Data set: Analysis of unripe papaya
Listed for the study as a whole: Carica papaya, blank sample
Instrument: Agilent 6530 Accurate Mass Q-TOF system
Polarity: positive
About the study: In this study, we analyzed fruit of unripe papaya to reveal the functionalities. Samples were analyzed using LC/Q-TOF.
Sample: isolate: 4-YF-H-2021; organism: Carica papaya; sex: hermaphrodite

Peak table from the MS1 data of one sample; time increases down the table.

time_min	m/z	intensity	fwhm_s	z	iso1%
41.32	748.036	1.7e3	8	-	-
41.32	246.242	1.4e3	16	-	-
41.33	440.357	1.5e3	14	-	-
41.35	305.302	2.6e3	13	-	-
41.35	326.375	1.5e3	5	-	-
41.35	340.390	1.2e3	6	-	-
41.37	408.310	1.7e3	15	-	-
41.38	258.277	1.2e3	10	-	-
41.39	396.330	1.6e3	25	-	-
41.40	391.285	1.3e3	25	-	-
41.41	528.410	1.6e3	18	-	-
41.41	115.085	1.2e3	2	-	-
41.45	528.405	1.9e3	2	-	-
41.45	158.964	1.3e3	20	-	-
41.45	340.393	1.5e3	8	-	-
41.46	115.086	1.3e3	6	-	-
41.48	528.411	1.7e3	4	-	-
41.48	424.281	1.3e3	3	-	-
41.49	312.358	1.2e3	2	-	-
41.49	274.273	2.0e3	6	-	-
41.49	270.314	1.2e3	17	-	-
41.50	924.014	2.2e3	19	-	-
41.50	528.406	1.3e3	2	-	-
41.50	332.330	2.8e3	18	-	-
41.50	368.424	1.9e3	12	-	-
41.50	185.109	1.2e3	3	-	-
41.52	413.266	1.7e3	23	-	-
41.52	572.436	1.5e3	15	-	-
41.53	924.013	1.9e3	4	-	-
41.53	262.113	1.2e3	9	-	-
41.53	218.213	1.3e3	1	-	-
41.55	402.357	1.4e3	12	-	-
41.56	304.301	1.5e3	3	-	-
41.57	262.110	1.3e3	2	-	-
41.60	215.125	2.6e3	42	-	-
41.60	340.393	2.3e3	18	-	-
41.60	368.424	1.7e3	13	-	-
41.60	444.390	1.5e3	7	-	-
41.60	326.377	3.1e3	21	-	-
41.61	262.114	1.2e3	9	-	-
41.61	239.125	1.2e3	1	-	-
41.61	185.100	1.5e3	2	-	-
41.62	408.309	1.9e3	20	-	-
41.62	314.285	1.8e3	11	-	-
41.64	312.361	2.2e3	18	-	-
41.65	440.357	1.7e3	25	-	-
41.65	572.441	1.3e3	2	-	-
41.67	102.086	1.2e3	4	-	-
41.70	285.333	2.0e3	20	-	-
41.70	391.280	1.2e3	2	-	-
41.70	616.461	1.4e3	28	-	-
41.71	158.963	1.3e3	5	-	-
41.72	572.435	1.4e3	20	-	-
41.72	102.089	1.2e3	1	-	-
41.72	528.409	1.6e3	13	-	-
41.72	60.045	2.6e3	32	-	-
41.74	748.036	1.7e3	20	-	-
41.74	274.273	1.7e3	14	-	-
41.74	440.359	1.7e3	21	-	-
41.74	185.103	1.5e3	3	-	-
41.75	163.075	1.1e3	9	-	-
41.76	98.061	2.0e3	21	-	-
41.77	391.284	1.4e3	4	-	-
41.77	262.114	1.2e3	7	-	-
41.78	484.384	1.8e3	46	-	-
41.78	185.101	1.4e3	3	-	-
41.80	368.426	1.3e3	2	-	-
41.80	228.196	1.2e3	2	-	-
41.82	163.074	1.2e3	3	-	-
41.82	924.015	2.5e3	16	-	-
41.82	239.128	1.7e3	11	-	-
41.84	185.097	1.6e3	1	-	-
41.84	158.081	1.6e3	5	-	-
41.85	449.356	1.3e3	3	-	-
41.85	218.211	1.8e3	17	-	-
41.86	694.141	2.0e3	20	-	-
41.87	440.355	1.2e3	3	-	-
41.87	157.080	1.2e3	6	-	-
41.89	391.285	1.4e3	17	-	-
41.89	218.212	1.3e3	7	-	-
41.89	408.307	1.6e3	4	-	-
41.89	102.085	1.3e3	6	-	-
41.91	427.377	1.5e3	25	-	-
41.93	239.130	2.1e3	9	-	-
41.93	158.082	1.8e3	10	-	-
41.93	396.331	1.6e3	26	-	-
41.96	185.095	2.0e3	5	-	-
41.97	475.353	3.1e3	14	-	-
41.97	158.964	1.2e3	8	-	-
41.97	338.340	1.8e3	27	-	-
41.97	383.330	1.5e3	5	-	-
41.98	238.180	2.3e3	13	-	-
41.98	748.037	1.5e3	17	-	-
41.99	185.100	1.8e3	3	-	-
41.99	427.377	1.6e3	15	-	-
42.00	163.131	1.3e3	3	-	-
42.01	215.126	1.7e3	1	-	-
42.01	141.952	1.2e3	2	-	-
42.02	228.195	1.3e3	11	-	-
42.02	215.123	1.7e3	2	-	-
